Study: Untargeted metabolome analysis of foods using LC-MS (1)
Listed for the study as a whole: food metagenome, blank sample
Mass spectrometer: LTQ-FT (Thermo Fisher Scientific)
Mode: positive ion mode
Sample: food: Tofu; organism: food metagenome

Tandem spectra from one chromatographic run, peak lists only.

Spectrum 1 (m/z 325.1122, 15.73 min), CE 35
212.1299 3
268.1570 100
269.2462 63

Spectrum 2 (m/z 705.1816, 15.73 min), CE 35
543.2252 35
544.2211 100
545.2653 80

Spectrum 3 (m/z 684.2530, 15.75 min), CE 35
324.9617 17
342.9010 4
400.0823 5
429.2000 6
487.0759 49
496.7514 7
505.0117 100

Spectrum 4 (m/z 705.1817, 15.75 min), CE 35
543.2495 100

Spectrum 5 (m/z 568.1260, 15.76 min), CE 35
160.9810 22
432.8929 23
463.3758 18
474.4910 60
523.6138 32
524.3820 100
534.2715 34

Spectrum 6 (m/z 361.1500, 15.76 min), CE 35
220.1283 5
250.0949 5
271.0327 6
280.0875 100
280.7729 3
289.7586 6
325.3363 15
326.0835 14
343.0293 3
343.9525 19

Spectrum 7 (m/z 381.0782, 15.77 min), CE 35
163.9914 30
196.8179 21
201.0179 22
201.9895 19
207.1225 10
218.9547 24
220.0913 38
263.1155 20
263.9333 10
266.2724 18
292.2088 15
312.1634 22
321.0521 11
321.8250 46
326.9957 21
328.2379 8
335.2639 22
336.2202 21
336.9213 16
338.1448 100
341.3070 8
345.7397 6
363.0042 37
363.8349 35
372.7521 36
375.1918 79

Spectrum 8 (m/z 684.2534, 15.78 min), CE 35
324.9123 32
358.4177 7
429.1438 7
478.1718 21
484.2563 14
486.9278 100
503.9572 12
504.9876 64
522.0861 26
638.1631 10
667.5353 5

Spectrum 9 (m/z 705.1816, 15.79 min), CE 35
543.2454 100

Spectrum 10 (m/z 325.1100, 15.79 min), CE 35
163.0374 4
268.1390 100
269.1937 100
307.2181 7

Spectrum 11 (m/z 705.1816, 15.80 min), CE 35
543.1167 27
544.1987 37
545.2910 100
663.2068 4

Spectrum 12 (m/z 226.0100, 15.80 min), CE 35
85.9150 11
107.1028 22
120.1629 9
138.0428 21
148.0408 26
163.0796 15
179.8777 15
181.0240 31
181.7827 25
184.0698 62
184.8718 100
193.9923 13
203.1122 22
205.2185 56
207.0882 10
208.2023 85
209.0807 27
217.7932 11

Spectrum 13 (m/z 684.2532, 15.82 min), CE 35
307.1097 8
325.0631 21
341.2072 13
402.4399 6
429.1310 12
433.8382 4
465.9911 7
486.8458 100
504.6790 73
505.4534 6
546.8087 3
592.0772 4
624.1704 5
640.0001 9
667.1820 3

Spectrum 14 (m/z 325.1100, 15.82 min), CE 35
211.9916 3
268.1349 100
269.1505 26

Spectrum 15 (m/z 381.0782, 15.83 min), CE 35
135.0176 8
155.0488 21
197.0631 12
201.1199 20
216.2220 10
219.0562 50
220.0486 24
251.2504 9
281.8332 22
287.0491 15
300.7105 100
336.1745 9
363.3727 12
364.3307 78

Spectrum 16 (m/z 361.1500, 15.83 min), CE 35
144.9426 5
271.2918 5
280.0290 100
280.8444 9
307.7086 4
325.2487 9
325.9816 16
342.8728 3
343.6619 11
352.2480 16

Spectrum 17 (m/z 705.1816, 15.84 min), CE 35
501.1003 5
527.4931 5
543.2565 32
544.2549 100
545.3757 72

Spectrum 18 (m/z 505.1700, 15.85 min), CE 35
163.1365 12
180.9251 3
306.8976 5
324.8615 96
342.2636 7
343.1480 13
375.9775 6
407.2084 6
416.2544 7
432.9027 4
474.8766 3
486.7818 100
487.5327 3

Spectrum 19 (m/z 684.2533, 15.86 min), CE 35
280.9139 100
324.9138 77
325.6981 89
488.0474 82
504.8147 52
505.9623 61
603.8570 82

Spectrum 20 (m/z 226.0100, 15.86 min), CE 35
147.9341 12
155.0978 18
160.1714 23
184.9222 100
205.9640 52
208.0288 64
209.2145 60

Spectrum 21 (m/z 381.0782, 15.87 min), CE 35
135.9226 7
200.9071 19
202.0242 35
220.0004 100
226.0854 14
252.2097 6
253.1236 7
291.9849 17
336.0131 15
338.0640 15
340.9772 11
345.9501 7
364.3369 29
370.1872 25
373.3305 41

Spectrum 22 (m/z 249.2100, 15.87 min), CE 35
100.8583 3
114.9351 29
116.9348 10
172.8755 100
174.8826 5
193.1179 4
203.1030 15
204.8176 4
221.0900 4
231.0063 42

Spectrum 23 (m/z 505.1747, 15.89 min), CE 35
162.9668 8
307.1276 4
311.3634 7
313.2894 8
325.0237 41
343.0671 35
353.1287 8
376.2277 5
387.1091 4
401.0838 4
406.9306 8
427.1899 4
467.1968 15
468.5262 9
469.2776 10
486.7548 100
487.3633 9

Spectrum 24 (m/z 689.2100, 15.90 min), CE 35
527.2466 100

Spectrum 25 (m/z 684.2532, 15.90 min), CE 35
486.8766 42
491.1934 29
505.0035 100
505.8973 81
550.3255 25
600.5884 43

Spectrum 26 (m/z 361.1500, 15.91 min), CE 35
144.8595 10
162.9466 3
199.1521 3
250.1734 3
271.1302 17
280.0628 100
320.1774 3
325.7310 38
342.8405 7
343.9435 30
352.1180 9

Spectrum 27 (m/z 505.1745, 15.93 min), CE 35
243.2847 12
256.0869 4
293.8503 6
324.9858 100
331.1896 12
342.9509 69
370.9856 9
383.1879 14
384.0143 8
389.1129 6
401.0896 14
423.9157 29
451.0589 4
467.1817 10
472.4478 26
486.3943 58
487.1378 95

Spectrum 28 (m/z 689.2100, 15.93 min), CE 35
527.2656 100

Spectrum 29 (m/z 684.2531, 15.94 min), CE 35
197.5185 49
207.4005 55
225.0344 30
248.3611 54
486.0510 23
625.1326 100

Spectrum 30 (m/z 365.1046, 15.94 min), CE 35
185.0454 81
203.0916 100
275.3234 3
279.9186 8
319.7028 7
347.4259 4

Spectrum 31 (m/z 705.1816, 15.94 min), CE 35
543.1793 100
544.2329 28

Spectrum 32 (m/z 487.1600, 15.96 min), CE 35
162.8843 19
246.7743 3
289.0550 6
294.9654 5
307.0252 5
315.3351 6
324.8571 100
425.3657 4
432.0844 4
443.1360 8
443.7963 6
450.8671 4
468.2771 3
469.3369 8

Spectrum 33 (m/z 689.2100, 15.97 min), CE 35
527.2490 100

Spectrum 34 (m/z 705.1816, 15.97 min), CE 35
543.1712 100
544.2894 28

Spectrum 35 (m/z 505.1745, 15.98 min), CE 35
407.7106 100
411.0282 61
464.5662 46
487.9190 88

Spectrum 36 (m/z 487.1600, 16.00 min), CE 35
144.1425 6
271.1617 6
277.1647 3
307.2817 12
325.1450 100
356.8730 5
396.9711 11
402.9758 4
406.0677 32
445.8004 7
451.1305 7
478.2813 4

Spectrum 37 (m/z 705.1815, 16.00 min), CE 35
543.1763 100
544.3059 30

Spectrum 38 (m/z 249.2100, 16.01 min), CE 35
114.8595 29
116.9268 10
173.0102 100
174.8092 3
202.9712 7
230.9581 37
239.7788 4

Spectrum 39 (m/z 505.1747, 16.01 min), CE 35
152.0423 15
213.1179 100
325.6759 44
332.2701 29
344.0711 29
426.1399 11
477.4232 13

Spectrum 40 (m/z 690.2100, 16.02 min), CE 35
509.2686 4
527.2281 100
528.2797 61
